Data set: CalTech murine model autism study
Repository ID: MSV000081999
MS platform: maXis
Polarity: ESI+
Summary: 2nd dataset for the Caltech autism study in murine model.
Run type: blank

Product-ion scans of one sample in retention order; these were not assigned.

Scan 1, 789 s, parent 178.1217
91.0398 4
119.0454 16
120.0494 7
135.9206 4
148.0918 4
153.9356 4
178.1198 100

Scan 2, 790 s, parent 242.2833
135.9879 5
158.9720 7
162.8998 6
174.1011 4
184.0698 7
201.1022 6
228.8890 3
242.2830 100

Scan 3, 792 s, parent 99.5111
78.9988 60
88.0032 60
88.9982 33
92.9452 21
97.0080 100
97.9992 31

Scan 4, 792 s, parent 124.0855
83.0581 2
107.0620 2
115.9681 3
116.9532 2
116.9689 3
124.0855 100

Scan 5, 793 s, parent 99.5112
78.9975 41
83.9962 36
88.0043 100
89.0031 63
97.0074 93
98.0075 29

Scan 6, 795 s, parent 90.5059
78.9981 33
79.9930 1
83.9943 8
84.9930 2
88.0031 100
89.0042 5

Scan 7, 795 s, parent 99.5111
74.9355 3
75.9336 3
76.9300 3
78.9983 42
79.9983 16
88.0032 100
89.0001 24
91.0073 4
92.9476 5
96.0066 4
97.0082 54
97.9749 4
98.0040 24

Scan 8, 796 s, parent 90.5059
78.0008 1
78.9974 22
79.9943 1
83.9954 3
87.0059 2
88.0030 100
89.0013 11

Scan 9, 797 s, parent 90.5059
77.9957 2
78.9983 44
79.9958 10
83.9957 4
87.0021 6
88.0031 100
88.1063 2
89.0005 8

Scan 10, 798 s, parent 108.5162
86.0059 9
87.0012 11
97.9475 8
98.0110 100
98.9484 8
101.0489 4

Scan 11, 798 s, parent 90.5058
77.9975 8
78.9981 35
79.0196 1
79.0419 1
79.9948 2
83.9952 6
84.9452 1
86.0101 2
87.0030 17
88.0029 100
88.0342 1
89.0006 3

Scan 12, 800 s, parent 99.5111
74.9389 6
77.9976 8
78.9973 44
79.9954 6
87.0026 59
88.0031 100
89.0011 17
91.0081 4
96.0082 14
97.0082 83
97.1327 4
98.0050 41

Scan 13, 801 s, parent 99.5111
77.9977 26
78.9983 13
79.9953 6
82.0573 4
83.9963 12
87.0022 69
88.0033 100
88.0247 5
88.0924 6
89.0003 25
93.0042 5
96.0080 33
97.0087 74
98.0062 26

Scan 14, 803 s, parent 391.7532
111.1147 20
118.9192 20
136.9289 52
154.9405 16
188.2108 20
192.9556 55
240.0305 24
311.3314 16
321.2081 17
325.2074 22
339.2207 46
339.8607 18
371.2594 22
391.7554 100

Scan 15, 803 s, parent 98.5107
77.9973 35
78.9967 15
83.9954 13
86.0037 8
87.0038 100
88.0032 62
89.0006 23
90.9438 5
92.9482 6
96.0069 54
97.0070 79

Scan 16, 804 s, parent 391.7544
136.9280 93
156.9886 32
162.9510 33
172.9481 29
177.1034 28
192.9495 47
211.9955 24
313.2121 25
325.2077 37
339.2169 56
351.8463 24
357.2370 26
363.3188 25
391.7586 100

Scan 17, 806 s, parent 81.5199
76.5142 21
77.5921 2
79.0165 100
79.0915 3
79.5197 2

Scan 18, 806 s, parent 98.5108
77.9985 33
82.9851 5
82.9977 9
86.0062 9
87.0021 100
88.0029 24
88.9113 5
89.0188 5
90.0040 4
91.9862 4
91.9986 5
94.0707 6
96.0075 35
97.0069 13

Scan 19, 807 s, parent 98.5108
77.9974 37
78.9968 13
79.9926 4
81.9628 4
82.9972 9
86.0081 13
87.0024 100
88.0020 13
88.9938 4
90.0052 9
93.0019 3
95.0091 4
96.0081 62
97.0093 19

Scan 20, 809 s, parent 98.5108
77.0015 3
77.9974 38
78.9991 7
79.9951 4
86.0044 4
87.0034 100
88.0044 21
88.9520 6
89.0039 9
89.9168 6
90.9482 6
92.9496 2
96.0080 51
97.0056 10

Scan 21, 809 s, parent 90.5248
77.9977 23
78.9984 4
79.0152 2
82.9957 7
87.0032 100
88.0030 16
88.0223 5

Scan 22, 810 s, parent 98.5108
76.9996 2
77.0191 2
77.9982 16
78.9981 4
79.0164 2
82.9975 3
86.0027 4
87.0030 100
87.1042 2
88.0039 9
88.9514 3
95.0090 2
96.0089 38
97.0080 5

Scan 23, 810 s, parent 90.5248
77.9979 22
78.9980 4
79.0179 2
82.9955 4
87.0028 100
88.0032 12

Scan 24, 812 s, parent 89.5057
77.0008 2
77.9977 28
82.9954 4
86.0048 6
87.0029 100
88.0036 1

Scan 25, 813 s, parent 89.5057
77.0007 3
77.9979 24
82.9956 6
86.0046 7
87.0031 100

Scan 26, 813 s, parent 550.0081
115.9577 28
133.9694 7
321.9276 4
470.9803 3
525.9954 6
526.4911 5
526.9910 100
527.4954 22
527.9962 9
528.4990 4
528.9918 5
536.9996 7
537.9862 4
539.4919 6

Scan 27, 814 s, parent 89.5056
76.9994 2
77.9981 28
82.9961 3
86.0055 6
87.0030 100

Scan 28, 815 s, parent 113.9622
90.9467 18
93.0037 1
98.9415 1
99.0053 1
100.0040 1
100.9423 4
102.0095 2
102.0813 1
103.0127 1
103.9364 1
107.0103 1
108.9580 3
110.0136 1
113.9620 100

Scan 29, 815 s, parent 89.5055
76.9996 2
77.9973 25
82.9958 6
86.0051 7
87.0028 100

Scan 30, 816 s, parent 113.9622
89.9641 1
90.0024 1
90.9464 16
93.9551 1
99.0018 1
100.0061 1
100.9412 8
102.0079 1
103.9520 1
108.9581 1
113.9621 100

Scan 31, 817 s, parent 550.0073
113.9634 5
115.9584 30
133.9686 13
247.9300 3
321.9289 3
433.9371 3
517.9818 5
525.9922 3
526.4936 4
526.9912 100
527.4951 22
527.9929 9
537.0066 3
538.4969 6

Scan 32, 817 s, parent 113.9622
81.0142 1
81.9947 1
90.0007 2
90.8806 1
90.9455 18
99.0064 1
99.9473 1
100.0093 1
100.9423 7
102.0062 1
107.9710 1
108.9578 3
111.9721 1
113.9621 100

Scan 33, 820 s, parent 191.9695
113.9590 18
132.9581 35
149.9349 19
149.9572 16
150.9392 100
150.9660 30
151.9458 19
152.9771 23
164.9831 25
168.9410 18
169.9480 34
172.9789 18
179.9877 16
191.9714 30

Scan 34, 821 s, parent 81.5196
75.0096 11
77.9964 7
79.0164 100
79.0459 2

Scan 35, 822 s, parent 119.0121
76.9318 46
90.9023 25
96.9668 34
97.0109 63
99.0100 69
100.0743 25
104.9374 24
107.0171 43
107.9495 23
108.0120 100
112.9748 34
113.9623 100
114.9666 35

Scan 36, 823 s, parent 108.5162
77.0001 13
77.9975 36
81.9978 18
82.9968 7
86.0053 74
87.0025 100
87.0765 4
90.9436 3
95.0104 10
96.0079 31
96.9426 3
96.9997 7
97.9519 5
99.9471 12

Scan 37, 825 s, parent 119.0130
74.9509 11
76.9336 12
90.8979 7
94.9390 10
97.0153 9
99.0086 14
100.0734 9
108.0133 100
109.0081 12
111.9639 18
113.9642 10

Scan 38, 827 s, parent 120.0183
85.9481 23
87.0029 49
96.0058 34
97.0157 56
97.9556 28
99.0091 25
108.0156 100
109.0170 71
110.0033 35
111.9630 75
112.9754 41
113.9606 43
117.0165 53
118.0159 23

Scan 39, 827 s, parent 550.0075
113.9639 2
115.9583 17
117.9561 1
133.9693 7
247.9277 1
321.9308 2
517.9875 2
525.9940 6
526.9917 100
527.4907 19
527.9930 7
536.9966 3
538.5013 9
538.9999 2

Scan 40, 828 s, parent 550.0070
113.9641 3
115.9578 19
133.9687 8
247.9284 3
470.9827 2
517.9863 2
525.9920 8
526.4990 2
526.9910 100
527.4921 20
527.9926 4
528.9907 2
538.5005 8
538.9971 3

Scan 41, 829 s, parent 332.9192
187.8974 16
204.8853 38
218.8683 22
240.9112 24
245.8890 27
263.9012 26
264.9072 16
281.9124 31
286.8684 20
291.8987 23
292.9074 16
304.9262 17
308.8957 23
309.9073 100

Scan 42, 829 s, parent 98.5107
77.0000 2
77.9971 26
82.9947 7
86.0061 9
87.0031 100
88.0062 4
88.9498 1
88.9981 1
89.9546 1
90.0033 2
90.9460 2
95.0099 4
96.0080 39
97.0092 2

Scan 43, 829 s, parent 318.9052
187.8831 39
190.8730 19
195.8602 17
200.8780 20
204.8903 23
231.9027 21
249.8859 45
252.8466 20
253.8777 21
267.8954 32
273.8969 20
278.8857 28
294.9495 18
295.8871 100

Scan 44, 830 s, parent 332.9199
204.8871 46
208.8806 16
222.8960 26
242.8940 15
245.8861 23
254.8840 25
263.8961 24
267.8927 20
268.8595 15
281.9055 39
282.9194 16
290.8807 17
307.9093 18
309.9043 100

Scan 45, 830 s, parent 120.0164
74.9536 10
95.0048 10
96.0098 7
97.9450 10
97.9625 8
98.9503 7
100.9421 7
108.0131 100
111.9676 25
112.9800 13
113.9465 13
113.9621 32
117.0153 8
118.0102 10

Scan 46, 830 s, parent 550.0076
113.9611 5
115.9575 43
117.9581 3
133.9678 11
166.9368 3
247.9321 6
319.9379 4
517.9881 5
525.9967 7
526.9929 100
527.4928 26
527.9953 7
538.5006 9
539.0050 5

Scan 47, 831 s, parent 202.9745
115.9772 27
116.9736 74
118.9409 16
134.9856 29
142.9656 19
159.9643 35
160.9676 67
161.0205 15
162.9640 15
172.9806 18
178.9680 100
179.9836 49
180.9530 17
202.9756 20

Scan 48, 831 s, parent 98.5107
77.0005 5
77.9978 26
78.9980 1
82.9953 6
86.0054 5
87.0028 100
88.0018 2
88.9522 2
88.9983 2
90.0075 3
90.9460 3
95.0115 3
96.0082 40
97.0105 6

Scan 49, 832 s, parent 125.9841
84.9579 100
85.9420 10
90.9451 8
92.9447 6
95.0158 7
97.0187 8
101.9479 9
107.9537 8
112.9423 7
115.9412 31
115.9621 61
116.9730 38
117.9511 14
120.9532 7

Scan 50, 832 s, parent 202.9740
116.9735 38
121.9669 31
157.9801 30
158.9812 20
159.9693 18
160.9649 100
160.9913 28
161.9405 23
161.9654 35
162.9673 19
178.9758 42
179.9739 18
180.9878 29
181.9892 20

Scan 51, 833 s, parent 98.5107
77.9974 32
82.9952 5
86.0053 10
87.0029 100
88.0032 3
89.0009 2
89.9609 3
90.0102 2
90.9443 2
93.0034 2
93.9982 2
95.0110 3
96.0080 50
97.0086 8

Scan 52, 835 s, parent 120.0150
90.9014 3
96.0100 23
96.9982 9
108.0138 100
108.9600 15
111.9710 23
112.9636 5
112.9789 24
113.9625 34
114.9564 6
114.9858 10
117.0131 16

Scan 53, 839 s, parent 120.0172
79.0159 10
86.9421 7
90.9475 8
96.0059 6
97.0134 12
107.9246 8
108.0136 100
110.0088 6
111.9652 21
112.9792 27
113.9617 12
117.0155 10
118.0118 19
120.0151 7

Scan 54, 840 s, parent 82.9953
77.9969 100

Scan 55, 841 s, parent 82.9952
77.9975 100
79.5177 14

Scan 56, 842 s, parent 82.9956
77.1132 18
77.9987 100
78.9963 23
79.5114 20
82.9958 42

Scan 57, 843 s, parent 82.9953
78.0005 100
78.5000 25
79.5144 27
81.0095 23
82.9955 27

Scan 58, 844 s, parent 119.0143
87.0020 31
97.0055 25
99.0091 44
100.0739 28
101.0227 26
104.9383 16
108.0153 100
109.0217 25
111.9664 20
112.9747 42
113.9648 22
114.0223 16
114.1538 35
116.0263 43

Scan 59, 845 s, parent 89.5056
76.9984 2
77.9981 23
82.9960 7
86.0057 9
87.0029 100

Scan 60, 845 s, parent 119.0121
76.9313 33
77.9308 29
85.9399 35
87.0010 44
95.0110 49
96.0077 40
104.9427 48
108.0101 100
113.9690 22
114.0228 32

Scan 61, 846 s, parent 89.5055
77.9978 28
78.9962 2
82.9958 3
86.0054 7
86.8993 1
87.0028 100
88.0044 1

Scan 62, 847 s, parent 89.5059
77.9978 27
82.0007 1
82.9951 3
86.0052 6
87.0031 100

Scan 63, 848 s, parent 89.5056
77.9978 19
78.9997 2
81.9968 1
82.9942 3
86.0070 5
87.0026 100
88.0030 1

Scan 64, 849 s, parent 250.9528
99.9467 13
159.9873 18
168.9192 24
186.1225 16
186.9317 23
192.9278 24
199.0123 17
205.9271 17
208.2064 15
209.9267 36
215.8837 14
227.9346 100
244.9142 16
245.9476 63

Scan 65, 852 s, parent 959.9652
296.8536 6
299.0645 5
606.4752 5
621.0415 8
658.1146 6
719.4720 5
727.0061 7
733.6086 6
843.2407 9
868.0638 5
922.0183 7
940.9805 8
957.9876 31
959.9684 100

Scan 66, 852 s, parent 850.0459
175.9862 6
185.9498 7
245.9352 5
319.9413 7
389.7213 5
451.9562 11
543.9640 7
567.2523 7
675.9949 7
693.9764 7
808.0004 100
809.0072 21
810.0061 5
850.0472 30

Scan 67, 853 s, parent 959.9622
425.9336 7
450.1269 7
466.4128 11
498.6991 7
630.0986 7
638.1323 7
680.6498 7
703.8284 6
779.8835 8
817.8720 7
892.1717 7
922.0187 8
957.9865 23
959.9613 100

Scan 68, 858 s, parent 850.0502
227.9236 5
236.9633 6
248.9131 7
266.9242 5
279.7420 4
563.9677 9
617.4183 6
655.9781 13
675.9780 12
807.8355 4
807.9992 100
808.4910 4
809.0009 18
850.0421 31

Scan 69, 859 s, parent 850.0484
175.9797 3
212.9177 5
245.9332 5
299.9241 5
519.7941 4
563.9771 9
644.0043 3
655.9696 4
674.9727 4
675.9874 18
723.2334 5
808.0030 100
809.0059 19
850.0416 18

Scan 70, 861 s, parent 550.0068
115.9572 17
117.9575 10
133.9677 15
185.9503 11
250.9125 10
319.9227 10
346.2324 11
526.9913 100
527.4957 19
527.9905 68
528.4928 28
531.5082 14
536.9984 12
540.5034 26

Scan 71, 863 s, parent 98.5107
86.0036 11
86.9798 7
87.0021 100
96.0062 30

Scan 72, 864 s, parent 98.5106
77.9973 13
82.9966 12
86.0038 13
86.9874 13
87.0025 100
87.0655 6
88.0026 15
96.0078 55

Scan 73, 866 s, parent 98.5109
77.9982 90
80.0478 13
86.0069 20
86.0674 18
87.0020 100
88.0026 24
90.9448 17
96.0064 36

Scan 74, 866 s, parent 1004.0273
84.0803 8
86.0944 9
153.0069 7
400.8369 7
417.7878 7
599.6099 8
676.1005 7
677.4413 7
800.7940 9
922.0290 11
943.6638 9
943.9905 100
944.9870 18
945.9679 12

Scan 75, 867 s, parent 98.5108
77.9935 69
86.0033 61
87.0031 100
87.9993 48

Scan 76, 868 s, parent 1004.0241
84.0785 12
84.9115 7
167.0754 6
492.0319 7
545.7610 6
649.9311 6
676.1989 6
898.1064 7
922.0165 11
922.7024 7
943.7963 8
943.9866 100
944.9858 20
1000.9399 6

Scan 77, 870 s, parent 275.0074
98.9766 11
114.9480 18
132.9568 65
142.9538 12
153.9773 11
159.0808 12
173.9590 37
191.9724 100
204.9801 15
209.9794 60
210.9857 10
214.9829 46
215.9931 19
233.9884 61

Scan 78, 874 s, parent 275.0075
132.9585 37
142.9274 12
142.9512 26
156.9795 22
158.9317 17
173.9579 100
174.9650 29
191.9739 78
209.9800 45
214.9832 47
215.9851 14
229.9874 16
232.9982 17
233.9775 36

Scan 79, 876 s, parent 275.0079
132.9563 70
142.9526 16
149.9647 16
155.9706 30
173.9578 92
173.9828 50
191.9438 16
191.9723 100
192.9778 64
193.9666 16
204.9934 17
209.9804 63
214.9830 32
215.9898 49

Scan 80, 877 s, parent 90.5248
77.9985 12
87.0014 100
88.0225 39

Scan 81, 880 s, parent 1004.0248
83.0204 6
85.0805 5
267.1904 6
498.9659 7
540.5133 12
544.5438 5
684.1589 5
739.2086 6
790.5306 5
922.0201 7
943.6544 5
943.8512 12
943.9862 100
944.9808 20

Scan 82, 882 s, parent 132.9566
85.0912 6
86.0946 34
87.0973 7
88.0121 8
101.0114 8
109.0292 10
112.0220 17
116.0320 3
120.0126 10
121.9639 13
122.0309 8
132.9545 100

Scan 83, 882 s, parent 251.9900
164.9857 11
166.9408 11
167.9101 15
168.9211 36
170.9128 12
186.9321 16
203.9423 14
209.9265 32
215.9065 14
227.9363 100
229.9430 20
231.9874 18
233.9342 13
245.9441 25

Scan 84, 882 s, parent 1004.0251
97.0368 7
332.0699 5
533.7697 9
615.7623 6
808.6956 6
812.7698 9
818.6603 11
883.8508 7
906.5809 11
922.0123 18
941.5793 6
943.9916 100
944.8174 5
944.9979 45

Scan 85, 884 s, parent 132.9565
86.0902 12
86.9359 9
100.9411 8
110.0233 13
113.9617 9
130.0333 12
132.9569 100

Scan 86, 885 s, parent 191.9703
90.9487 10
118.1536 10
125.9595 10
131.9723 10
132.9548 39
135.0402 13
142.9540 22
150.9303 12
150.9670 15
160.0564 12
173.9587 25
173.9900 11
174.9618 14
191.9678 100

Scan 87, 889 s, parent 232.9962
130.9695 20
132.9570 29
142.9520 19
149.9326 15
149.9594 16
150.9679 36
158.9376 13
173.9602 40
190.9581 11
191.9697 100
192.9822 20
202.9297 12
209.9812 20
232.9981 23

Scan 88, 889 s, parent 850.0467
106.0394 4
269.1295 5
492.7462 4
532.7806 5
543.9635 6
585.7645 4
675.9741 14
695.7355 5
744.7440 4
807.8797 7
807.9966 100
808.3084 4
809.0066 24
850.0497 48

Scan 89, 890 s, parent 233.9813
99.9818 7
131.9734 8
132.9568 24
142.9537 24
148.9741 13
149.8677 12
170.9585 7
173.9556 26
174.9814 11
191.1112 9
191.9688 100
205.0410 7
209.9746 14
214.9825 12

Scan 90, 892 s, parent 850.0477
185.9557 4
243.9376 3
359.9478 4
411.9430 4
583.9822 8
655.9736 3
675.9717 12
767.6112 4
807.7736 4
807.9111 6
808.0035 100
809.0013 18
809.9980 4
850.0462 47

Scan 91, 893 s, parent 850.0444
154.9992 4
245.9317 8
319.9204 5
461.9997 8
563.9828 4
583.9714 6
588.3549 4
655.9761 4
675.9845 14
676.9958 5
807.9983 100
809.0028 27
810.0120 6
850.0499 28
